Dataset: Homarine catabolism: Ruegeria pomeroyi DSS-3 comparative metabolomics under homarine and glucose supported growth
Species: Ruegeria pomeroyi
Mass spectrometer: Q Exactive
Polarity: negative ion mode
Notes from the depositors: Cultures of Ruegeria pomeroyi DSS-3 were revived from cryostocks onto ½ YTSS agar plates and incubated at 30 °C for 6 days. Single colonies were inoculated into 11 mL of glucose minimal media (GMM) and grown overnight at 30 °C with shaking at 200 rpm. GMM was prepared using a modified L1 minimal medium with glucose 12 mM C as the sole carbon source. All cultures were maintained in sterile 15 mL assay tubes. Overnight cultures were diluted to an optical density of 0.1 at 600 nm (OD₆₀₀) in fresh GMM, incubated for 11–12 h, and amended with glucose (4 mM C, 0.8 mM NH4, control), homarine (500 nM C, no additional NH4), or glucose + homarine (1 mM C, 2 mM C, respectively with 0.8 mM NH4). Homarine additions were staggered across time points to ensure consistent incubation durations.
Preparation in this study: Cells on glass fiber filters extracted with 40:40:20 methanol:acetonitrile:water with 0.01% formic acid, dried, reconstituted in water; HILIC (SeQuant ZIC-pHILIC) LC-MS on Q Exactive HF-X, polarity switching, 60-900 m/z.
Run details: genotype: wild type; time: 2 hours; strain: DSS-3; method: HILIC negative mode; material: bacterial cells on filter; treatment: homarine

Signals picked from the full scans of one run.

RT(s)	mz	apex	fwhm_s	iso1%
1368	61.0076	4.2e4	10	-
1368	128.0091	3.8e4	9	-
1371	196.0623	4.2e4	43	-
1372	112.0505	4.5e4	16	-
1372	165.0661	3.3e4	8	-
1375	118.0079	4.8e4	28	-
1375	250.9476	4.7e4	16	-
1376	185.0824	7.0e4	4	-
1376	162.9592	5.6e4	10	-
1376	61.0088	5.2e4	9	-
1376	230.0681	5.2e4	8	-
1376	135.0384	4.7e4	15	-
1376	99.0552	4.7e4	20	-
1376	242.1048	4.4e4	7	-
1376	198.9549	4.3e4	18	-
1376	96.0443	3.3e4	5	-
1377	243.0999	5.4e4	8	-
1377	226.0731	5.4e4	20	-
1377	103.0389	4.4e4	23	-
1377	213.0875	3.8e4	7	-
1377	155.0354	3.7e4	9	-
1378	138.0298	2.0e5	19	-
1378	84.0079	1.0e5	45	-
1378	61.0263	5.8e4	106	-
1378	229.0841	4.6e4	17	-
1379	61.0090	7.3e4	30	-
1379	230.1046	6.2e4	12	-
1380	84.9895	5.5e4	44	-
1380	93.0446	5.2e4	23	-
1380	157.0113	4.9e4	19	-
1380	228.0696	4.9e4	7	-
1380	142.0613	4.5e4	11	-
1380	328.9252	4.2e4	29	-
1380	174.0413	4.1e4	7	-
1380	176.0652	3.8e4	5	-
1380	273.1107	3.4e4	10	-
1381	132.9833	2.0e5	47	-
1381	61.0166	1.0e5	11	-
1381	255.1001	4.5e4	31	-
1381	258.0996	4.3e4	8	-
1381	164.9385	4.2e4	7	-
1382	280.9054	7.1e4	75	-
1382	156.9389	4.4e4	28	-
1382	118.0036	4.2e4	8	-
1382	137.0711	4.2e4	9	-
1382	240.0890	4.0e4	12	-
1382	61.0032	5.7e4	6	-
1382	160.9092	3.9e4	14	-
1382	96.9836	3.9e4	13	-
1383	117.0198	6.6e4	10	-
1383	122.0713	6.4e4	13	-
1383	112.0503	6.3e4	9	-
1383	158.0715	4.7e4	19	-
1383	199.0734	4.3e4	10	-
1384	183.0669	6.8e4	34	-
1385	256.9465	4.3e4	37	-
1387	61.0268	5.9e4	14	-
1388	140.9646	2.0e5	225	-
1388	243.1000	6.7e4	11	-
1388	226.8208	5.3e4	16	-
1388	170.0464	3.7e4	10	-
1389	111.0188	3.6e5	18	-
1389	93.0082	3.2e5	18	-
1389	190.9743	7.8e4	36	-
1390	76.9901	1.6e5	86	-
1390	129.0294	1.5e5	5	-
1390	61.0037	6.8e4	11	-
1390	133.9841	6.6e4	24	-
1390	165.0297	4.4e4	6	-
1392	107.0369	6.9e4	9	-
1392	272.9244	5.9e4	54	-
1392	132.0387	5.5e4	5	-
1392	198.9553	5.1e4	7	-
1393	164.9386	4.8e4	7	-
1393	338.8956	4.3e4	11	-
1393	258.0997	4.3e4	7	-
1393	117.0909	3.4e4	4	-
1394	172.9761	1.1e5	56	-
1395	190.0808	4.3e4	6	-
1395	61.0059	4.2e4	6	-
1395	148.9610	2.7e5	96	-
1395	156.9423	1.6e5	278	-
1395	61.0166	1.4e5	5	-
1395	134.9809	9.9e4	34	-
1395	238.9484	8.7e4	53	-
1395	222.9146	7.4e4	29	-
1395	157.0113	6.3e4	11	-
1395	164.0569	5.7e4	21	-
1395	124.0391	5.7e4	15	-
1395	148.0142	5.6e4	19	-
1395	152.0820	5.1e4	6	-
1395	163.0698	4.1e4	13	-
1395	123.9074	3.9e4	13	-
1395	201.0412	3.5e4	5	-
1396	205.1593	5.4e4	18	-
1397	206.9520	1.0e5	36	-
1397	78.9578	7.0e4	21	-
1397	103.0290	5.5e4	7	-
1397	134.9598	4.8e4	43	-
1397	145.0398	4.6e4	11	-
1398	225.0891	5.3e4	45	-
1398	149.0823	4.8e4	6	-
1399	228.0699	5.6e4	10	-
1399	125.0539	4.3e4	5	-
1400	110.0429	2.4e5	17	-
1400	132.9833	2.2e5	47	-
1400	135.0301	1.9e5	17	-
1400	153.0408	7.5e4	7	-
1400	148.0619	6.6e4	5	-
1400	215.0933	6.4e4	40	-
1400	120.0273	3.8e4	5	-
1401	231.0885	5.4e4	4	-
1401	82.9597	5.2e4	19	-
1401	143.0705	4.8e4	13	-
1402	243.0999	7.4e4	8	-
1402	121.0589	4.9e4	14	-
1403	99.0439	5.7e4	6	-
1403	84.0443	5.4e4	10	-
1404	128.0342	1.6e5	19	-
1404	240.0890	7.3e4	13	-
1404	214.9332	7.0e4	48	-
1404	128.0091	6.8e4	15	-
1404	271.0954	6.6e4	12	-
1405	186.0779	2.0e5	90	-
1405	188.9538	9.5e4	106	-
1405	176.0651	6.1e4	22	-
1405	259.0950	5.9e4	12	-
1405	164.9386	5.4e4	10	-
1406	116.9274	1.5e5	24	-
1406	190.0809	5.8e4	12	-
1406	195.0881	5.7e4	14	-
1406	179.0931	5.0e4	7	-
1407	166.0536	6.9e4	25	-
1407	122.0713	6.9e4	20	-
1407	107.0603	5.3e4	10	-
1407	80.0114	4.5e4	21	-
1408	101.0344	1.5e5	18	-
1408	185.0462	1.1e5	27	-
1408	185.0825	9.0e4	22	-
1408	63.9994	7.5e4	27	-
1408	196.0622	6.9e4	20	-
1408	167.0647	6.7e4	6	-
1408	181.0612	7.3e4	8	-
1408	159.0403	5.6e4	14	-
1408	217.0841	4.4e4	19	-
1409	204.0522	6.7e4	8	-
1409	260.0789	5.3e4	14	-
1409	100.0222	4.2e4	9	-
1410	158.0462	1.4e5	23	-
1410	119.0603	1.1e5	32	-
1410	135.0380	1.1e5	4	-
1410	179.0455	7.8e4	26	-
1410	161.0349	7.3e4	12	-
1410	216.0523	6.5e4	15	-
1410	192.0885	6.4e4	22	-
1411	198.0780	1.4e5	52	-
1411	107.0369	1.0e5	6	-
1411	204.0773	9.9e4	21	-
1411	126.0662	9.7e4	35	-
1411	241.0842	7.3e4	36	-
1411	202.0617	5.9e4	9	-
1411	118.0079	4.9e4	7	-
1412	214.0798	1.0e5	21	-
1412	154.9465	7.5e4	12	-
1412	119.0433	5.8e4	10	-
1412	82.9597	4.1e4	6	-
1413	121.0284	1.3e5	31	-
1413	201.0412	7.9e4	10	-
1413	171.1383	7.2e4	20	-
1413	134.9598	6.8e4	28	-
1413	112.0266	6.8e4	18	-
1413	84.0206	6.6e4	7	-
1413	141.0006	6.1e4	7	-
1413	243.0996	5.5e4	6	-
1413	117.0292	5.3e4	7	-
1414	96.9763	1.6e5	64	-
1414	115.0025	6.2e4	10	-
1415	122.0713	7.6e4	20	-
1415	293.1760	5.4e4	17	-
1415	149.0825	5.4e4	10	-
1416	108.0385	1.2e5	27	-
1416	61.0164	1.2e5	9	-
1416	226.0731	8.4e4	31	-
1416	200.0937	6.9e4	45	-
1416	123.0665	6.1e4	15	-
1416	108.0079	5.5e4	5	-
1416	160.9092	5.4e4	8	-
1416	211.0831	5.2e4	9	-
1417	111.0382	7.2e4	14	-
1418	158.9078	7.6e4	12	-
1418	148.0619	7.5e4	11	-
1418	214.0800	6.3e4	9	-
1418	160.0701	5.7e4	8	-
1419	142.0499	4.3e4	6	-
1420	162.0493	7.4e4	16	-
1420	134.9809	6.9e4	7	-
1420	214.9333	6.8e4	15	-
1421	164.0821	1.2e5	83	-
1421	120.9712	1.2e5	89	-
1421	196.0623	6.7e4	10	-
